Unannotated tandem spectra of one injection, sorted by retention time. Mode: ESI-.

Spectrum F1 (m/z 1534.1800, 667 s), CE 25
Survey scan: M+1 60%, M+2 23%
213.9318;4
253.2188;5
255.2337;50
281.2496;100
282.2526;24
327.2355;5
464.3141;8
704.5620;8
728.5640;43
729.5663;30
730.5758;39
754.5764;10

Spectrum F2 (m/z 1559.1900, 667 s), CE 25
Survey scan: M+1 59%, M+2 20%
168.0428;5
255.2341;8
281.2495;100
282.2538;29
301.9499;8
303.2324;4
490.3351;6
728.5617;33
729.5709;20
754.5765;22
755.5823;26

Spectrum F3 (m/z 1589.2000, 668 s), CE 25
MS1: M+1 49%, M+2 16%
255.2334;8
267.2353;6
269.2492;6
281.2496;100
282.2535;27
295.2653;15
728.5621;19
729.5700;17
754.5733;11
755.5814;12
758.5707;8
759.5800;12
784.5902;15
785.5897;17

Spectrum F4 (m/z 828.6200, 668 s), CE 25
152.9965;7
279.2343;27
281.2487;10
293.2499;100
305.2502;31
319.2672;19
320.2694;8
492.3475;7
758.8325;6
768.5936;59

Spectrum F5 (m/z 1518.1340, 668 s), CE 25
229.1965;6
279.2340;15
281.2497;21
282.2524;4
283.2422;37
327.2343;100
446.3068;8
464.3172;29
742.5442;8
743.5471;5
774.5474;71

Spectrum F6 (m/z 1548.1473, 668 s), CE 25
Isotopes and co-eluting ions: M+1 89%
78.9582;4
229.1957;6
255.2334;8
281.2503;18
283.2435;41
327.2344;100
446.3048;8
464.3168;30
728.5635;7
774.5460;80
775.5551;5

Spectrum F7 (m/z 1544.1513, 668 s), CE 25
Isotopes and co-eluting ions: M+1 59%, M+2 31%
170.6065;4
196.0376;4
229.1970;5
279.2344;15
280.2367;5
281.2487;19
282.2526;7
283.2425;37
307.2635;6
314.0083;4
327.2339;100
331.2677;8
446.3057;9
464.3185;25
774.5464;71
1094.5704;4

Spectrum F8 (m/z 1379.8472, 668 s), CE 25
101.0241;38
113.0238;100
119.0346;40
161.0455;43
353.4195;39
373.9872;35
753.6901;37
755.8044;33
798.2590;34
806.6599;32
1164.6570;34
1333.8412;42

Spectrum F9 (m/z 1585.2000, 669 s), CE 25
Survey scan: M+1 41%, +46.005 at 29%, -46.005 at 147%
90.2782;13
97.3571;13
115.0213;13
191.5710;14
255.2335;50
281.2495;100
282.2521;21
301.9038;44
303.2340;34
327.2347;15
329.2512;18
730.5783;21
754.5784;33
755.5797;23
779.5829;23
781.6354;20
805.6051;13
1210.3369;15

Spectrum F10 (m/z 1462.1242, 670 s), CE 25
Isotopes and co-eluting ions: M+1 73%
76.1056;4
140.0116;5
253.2172;23
255.2338;12
279.2339;100
281.2498;89
283.2650;40
348.9339;4
716.5225;19
742.5424;64
743.5417;7
1051.6781;4
1239.1725;5
1383.6215;4

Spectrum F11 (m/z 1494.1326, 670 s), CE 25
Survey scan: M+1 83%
78.9583;5
229.1965;6
283.2440;41
305.2494;16
327.2343;100
331.2666;22
446.3032;10
464.3159;29
724.5342;4
750.5434;8
774.5475;79
775.5545;4

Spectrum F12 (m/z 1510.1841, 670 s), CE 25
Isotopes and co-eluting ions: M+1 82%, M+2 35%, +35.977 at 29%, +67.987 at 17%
255.2337;100
281.2493;13
704.5638;41
705.5663;4
730.5784;47

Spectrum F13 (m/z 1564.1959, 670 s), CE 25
255.2340;100
267.2343;19
269.2500;16
281.2498;96
282.2534;10
283.2646;7
295.2650;24
492.3477;5
704.5598;23
730.5803;52
758.5745;55
759.5824;8
784.5897;21

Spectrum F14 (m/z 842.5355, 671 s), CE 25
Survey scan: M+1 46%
78.9583;11
96.9594;5
168.0431;14
229.1965;7
283.2437;39
305.2494;4
327.2341;100
446.3087;9
464.3187;27
774.5459;49
782.6290;83

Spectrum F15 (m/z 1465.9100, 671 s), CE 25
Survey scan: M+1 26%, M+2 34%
87.0079;61
90.1245;10
101.0236;14
113.0239;17
142.0510;19
151.9308;10
208.7816;10
290.0889;100
291.0915;13
301.8988;23
336.7928;12
1148.7465;13
1465.9011;33

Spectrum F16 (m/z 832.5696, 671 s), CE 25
112.9850;100
255.2332;6
264.2565;5
279.2340;15
280.2396;19
281.2493;70
282.2538;50
283.2607;23
301.9531;7
308.2682;7
357.2816;62
567.9564;6
712.3022;4
772.5815;44

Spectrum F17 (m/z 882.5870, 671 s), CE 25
112.9849;31
168.0436;7
224.0700;6
255.2342;52
279.2329;6
281.2495;100
305.2497;77
307.2650;14
309.2809;27
333.2813;77
335.2978;7
359.2965;49
822.6058;95

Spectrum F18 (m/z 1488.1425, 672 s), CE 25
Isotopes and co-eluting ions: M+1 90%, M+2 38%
255.2332;4
279.2341;100
281.2496;61
283.2643;28
307.2664;6
742.5435;56

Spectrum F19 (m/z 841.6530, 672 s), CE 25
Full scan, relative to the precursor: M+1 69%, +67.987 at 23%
78.9583;10
152.9952;4
168.0427;21
283.2650;6
303.2354;5
304.2366;5
305.2496;11
306.2543;8
327.2335;4
754.5474;6
781.6243;100

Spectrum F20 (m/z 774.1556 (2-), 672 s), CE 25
229.1964;6
283.2440;40
327.2343;100
446.3061;8
464.3164;29

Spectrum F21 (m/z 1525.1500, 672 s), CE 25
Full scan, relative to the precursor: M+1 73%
78.4901;13
88.4503;12
112.2922;12
166.9115;13
217.8608;13
255.2341;31
281.2499;16
294.7629;11
301.9857;11
305.2499;100
306.2540;29
331.2665;29
332.2678;17
377.3860;12
436.2849;15
724.5361;17
725.5307;19
1344.7471;13

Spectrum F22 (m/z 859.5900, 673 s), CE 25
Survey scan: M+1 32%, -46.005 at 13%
112.9849;100
113.9881;4

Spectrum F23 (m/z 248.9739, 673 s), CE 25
135.0572;1
248.9740;100

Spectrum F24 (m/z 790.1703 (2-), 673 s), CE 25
255.2338;62
281.2497;38
730.5788;100

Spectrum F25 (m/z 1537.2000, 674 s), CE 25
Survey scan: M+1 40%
255.2337;100
256.2370;24
281.2495;66
282.2530;20
466.3314;5
492.3492;6
730.5784;83
731.5818;79
791.6056;4

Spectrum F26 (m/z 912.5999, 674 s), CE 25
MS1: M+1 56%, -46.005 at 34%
107.8407;14
112.9849;100
123.1512;12
123.9845;12
127.1977;10
131.6472;11
137.3021;13
158.2468;13
317.5291;15

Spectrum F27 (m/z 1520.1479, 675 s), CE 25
229.1973;6
283.2437;38
327.2342;100
446.3070;7
464.3150;27
774.5473;78

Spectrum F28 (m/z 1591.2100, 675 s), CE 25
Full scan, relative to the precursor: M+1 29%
105.7693;4
189.1023;4
191.0397;5
255.2340;38
256.2361;9
281.2495;100
282.2532;31
295.2655;29
296.2697;10
592.5436;4
730.5806;32
731.5803;27
777.5618;4
784.5916;31
785.5899;40
924.1575;4
1315.3854;5
1558.6969;5

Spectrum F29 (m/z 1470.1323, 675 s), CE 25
305.2497;100
418.2731;4
436.2838;10
724.5318;40

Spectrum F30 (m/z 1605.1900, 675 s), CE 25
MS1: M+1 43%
112.9849;100
237.7519;4
255.2344;9
281.2488;12
406.1573;4
730.5784;8
731.5724;6
966.7520;5
1194.0145;5
1500.8029;5

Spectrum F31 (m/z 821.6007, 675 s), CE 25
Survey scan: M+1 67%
82.9086;30
153.9930;31
182.9628;31
212.9316;32
259.9278;35
268.2388;34
281.2499;100
282.2537;76
283.2581;65
284.2672;34
761.5854;84

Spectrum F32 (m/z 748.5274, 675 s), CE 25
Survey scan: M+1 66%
110.8633;13
285.2619;18
303.2339;47
328.2319;11
329.2498;100
436.2873;22
539.0621;13
688.5480;32
748.5377;25

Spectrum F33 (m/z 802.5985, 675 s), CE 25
78.9582;46
152.9954;85
253.2184;46
255.2334;15
279.2338;49
281.2492;82
283.2661;83
293.2497;54
295.2644;24
297.2807;66
327.2327;19
357.2800;50
419.2596;50
433.2755;37
437.2724;17
451.2854;16
715.5327;100
742.5651;54

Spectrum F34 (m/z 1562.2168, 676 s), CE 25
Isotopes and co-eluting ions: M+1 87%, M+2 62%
255.2338;21
281.2495;100
282.2523;7
492.3482;6
730.5793;46
731.5821;5
755.5838;5
756.5942;46

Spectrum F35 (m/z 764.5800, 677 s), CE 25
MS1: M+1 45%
227.2016;5
255.2338;100
466.3310;8
704.5628;39

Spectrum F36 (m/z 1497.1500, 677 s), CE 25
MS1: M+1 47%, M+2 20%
301.9535;6
303.2345;14
304.2393;5
305.2497;100
306.2522;31
331.2664;17
332.2699;5
436.2874;5
462.3032;8
724.5389;7
725.5440;6
750.5493;33
751.5511;31

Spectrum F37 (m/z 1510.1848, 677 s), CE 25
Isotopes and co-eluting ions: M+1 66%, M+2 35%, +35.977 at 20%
88.3848;5
90.9409;4
96.4666;5
106.4662;5
120.2181;5
150.6221;5
154.3987;5
198.4988;5
255.2337;100
281.2494;75
305.2491;7
375.8342;5
466.3316;13
704.5633;70
730.5779;70
802.6399;5

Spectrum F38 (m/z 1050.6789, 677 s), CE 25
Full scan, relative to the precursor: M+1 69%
82.7020;4
96.9590;6
107.2725;5
117.7773;4
161.4013;5
205.8147;5
1050.6807;100

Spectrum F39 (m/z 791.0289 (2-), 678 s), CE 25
253.2179;5
255.2339;25
281.2496;100
282.2526;16
466.3328;9
730.5791;66
731.5825;42

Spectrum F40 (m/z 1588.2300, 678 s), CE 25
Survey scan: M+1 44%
117.4968;4
197.0124;4
220.7780;5
255.2329;6
281.2496;100
282.2522;14
303.2346;16
304.2365;7
492.3507;5
730.5839;8
731.5816;8
756.5958;58
781.6041;12
880.6879;5
969.5514;5

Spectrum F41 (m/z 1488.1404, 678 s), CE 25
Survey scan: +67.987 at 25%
140.0110;5
196.0394;5
253.2184;4
255.2332;13
279.2341;91
281.2495;100
282.2512;5
283.2649;32
307.2654;41
478.2908;5
480.3136;7
483.7620;4
742.5423;86

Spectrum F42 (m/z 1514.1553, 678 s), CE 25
83.2138;8
160.4890;8
187.2392;8
255.2344;14
279.2335;82
281.2491;100
283.2655;21
301.9529;8
307.2652;97
369.6478;9
422.6464;8
441.9031;9
742.5404;50
759.4720;9
768.5514;38
1214.9097;10

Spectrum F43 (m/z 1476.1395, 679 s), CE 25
244.0711;5
253.2171;6
255.2344;14
263.3065;6
269.2491;20
269.9558;6
280.1891;6
281.2493;100
730.5543;46
753.7597;7
847.7037;6

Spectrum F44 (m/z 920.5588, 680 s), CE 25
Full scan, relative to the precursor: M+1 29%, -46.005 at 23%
146.9606;24
153.9345;4
174.9559;100
379.9475;4
521.9631;5

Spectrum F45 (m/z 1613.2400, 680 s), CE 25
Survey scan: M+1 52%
91.4354;17
213.9523;16
281.2488;100
282.2526;27
301.8819;14
301.9740;16
303.2343;57
304.2401;31
329.2505;45
330.2524;14
357.2841;14
730.5739;24
731.5815;33
756.5961;40
757.5933;33
781.5963;33
806.6082;27
807.6138;32

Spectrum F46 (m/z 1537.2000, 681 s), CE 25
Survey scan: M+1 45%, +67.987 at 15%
253.2175;9
255.2337;26
256.2366;6
281.2495;100
282.2528;28
466.3317;8
730.5786;70
731.5821;64
790.5978;4

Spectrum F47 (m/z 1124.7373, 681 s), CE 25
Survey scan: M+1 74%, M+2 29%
89.0234;71
101.0237;78
113.0238;26
119.0342;30
143.0346;43
161.0452;66
179.0562;85
221.0671;52
263.0770;18
357.9019;13
473.1346;14
592.5657;23
754.6292;36
1078.7250;100

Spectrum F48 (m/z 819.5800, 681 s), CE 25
255.2330;7
267.2340;19
268.2371;9
269.2493;14
270.2538;8
281.2495;91
282.2531;100
283.2593;60
284.2657;24
295.2657;9
296.2681;8
303.2342;6
355.2650;31
356.2696;32
494.3538;6
758.6003;8
759.5939;80
819.5780;20

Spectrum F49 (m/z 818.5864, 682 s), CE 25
255.2335;7
267.2342;10
269.2495;9
281.2496;100
282.2529;78
283.2585;38
295.2657;5
303.2338;5
329.2482;4
355.2658;21
493.3506;6
494.3538;5
757.5991;5
758.5962;69

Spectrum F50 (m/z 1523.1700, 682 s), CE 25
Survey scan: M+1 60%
255.2332;30
269.2478;20
281.2510;40
283.2441;15
303.2328;28
305.2501;25
327.2343;28
328.2381;13
331.2656;15
357.2814;100
358.2852;39
436.2841;18
717.5576;14
730.5693;13
731.5739;15
751.5557;12
776.5648;51
777.5685;62

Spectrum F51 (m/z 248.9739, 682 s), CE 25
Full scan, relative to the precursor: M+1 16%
101.8708;1
112.9844;1
248.9740;100

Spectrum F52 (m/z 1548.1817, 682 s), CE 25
88.7005;7
197.3199;6
217.8563;7
255.2362;14
269.2489;9
281.2485;36
283.2408;9
315.8897;6
327.2337;18
357.2812;100
370.9692;6
620.7739;7
756.5865;10
776.5654;48
802.5784;24
838.9001;7

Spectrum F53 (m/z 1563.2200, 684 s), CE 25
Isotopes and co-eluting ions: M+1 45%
89.2662;4
93.7104;4
136.5089;5
255.2344;21
281.2499;100
282.2528;24
283.2649;8
329.2508;11
466.3354;5
492.3473;6
522.0804;6
730.5807;32
731.5866;28
756.5986;32
757.6006;27

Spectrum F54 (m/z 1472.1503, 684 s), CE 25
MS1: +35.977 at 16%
255.2337;66
281.2495;100
282.2537;5
305.2491;6
436.2821;8
462.3018;4
700.5306;52
701.5373;4

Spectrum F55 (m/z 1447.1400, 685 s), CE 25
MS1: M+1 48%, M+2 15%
255.2337;72
256.2373;21
281.2496;100
282.2532;32
436.2835;8
700.5319;38
701.5347;39

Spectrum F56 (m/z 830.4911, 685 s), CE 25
255.2333;8
279.2335;7
281.2497;100
307.2642;4
520.2399;7
770.5733;27
830.4857;26

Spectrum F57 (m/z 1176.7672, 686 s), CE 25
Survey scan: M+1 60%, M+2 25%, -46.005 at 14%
89.0237;70
101.0237;77
113.0237;33
119.0342;35
143.0343;57
148.0757;11
161.0453;66
179.0560;100
221.0666;61
263.0789;25
556.9089;15
638.7166;14
644.6023;19
649.1233;14
665.0080;12
806.6556;42
976.5237;14
1130.7642;93

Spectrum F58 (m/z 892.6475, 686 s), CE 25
78.9583;29
152.9960;20
168.0425;17
223.0012;25
241.0124;73
242.0151;17
283.2654;44
284.2698;17
301.9543;13
309.2807;42
310.2841;29
329.2506;40
357.2811;35
383.2975;30
419.1953;14
419.2593;22
638.4000;15
832.6469;100

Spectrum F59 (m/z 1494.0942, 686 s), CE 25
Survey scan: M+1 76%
191.2326;8
217.8630;11
255.2342;35
281.2490;100
282.2519;12
283.2653;29
285.2596;12
305.2502;14
329.2505;56
382.0971;11
436.2868;11
480.3080;10
700.5314;22
701.5330;9
792.5565;26
1451.8392;8

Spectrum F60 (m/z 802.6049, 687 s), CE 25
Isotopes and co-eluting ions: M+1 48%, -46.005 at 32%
269.2498;7
281.2495;100
357.2813;37
478.3328;7
742.5783;36

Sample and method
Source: Homo sapiens
Mass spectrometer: ABI Sciex 6600 TripleTOF
Preparation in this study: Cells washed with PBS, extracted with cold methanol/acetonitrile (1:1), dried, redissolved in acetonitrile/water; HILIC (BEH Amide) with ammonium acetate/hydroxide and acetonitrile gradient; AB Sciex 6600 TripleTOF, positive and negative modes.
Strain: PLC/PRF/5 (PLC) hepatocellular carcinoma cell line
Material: Cultured cells
Genotype: circLARP2 knockout
This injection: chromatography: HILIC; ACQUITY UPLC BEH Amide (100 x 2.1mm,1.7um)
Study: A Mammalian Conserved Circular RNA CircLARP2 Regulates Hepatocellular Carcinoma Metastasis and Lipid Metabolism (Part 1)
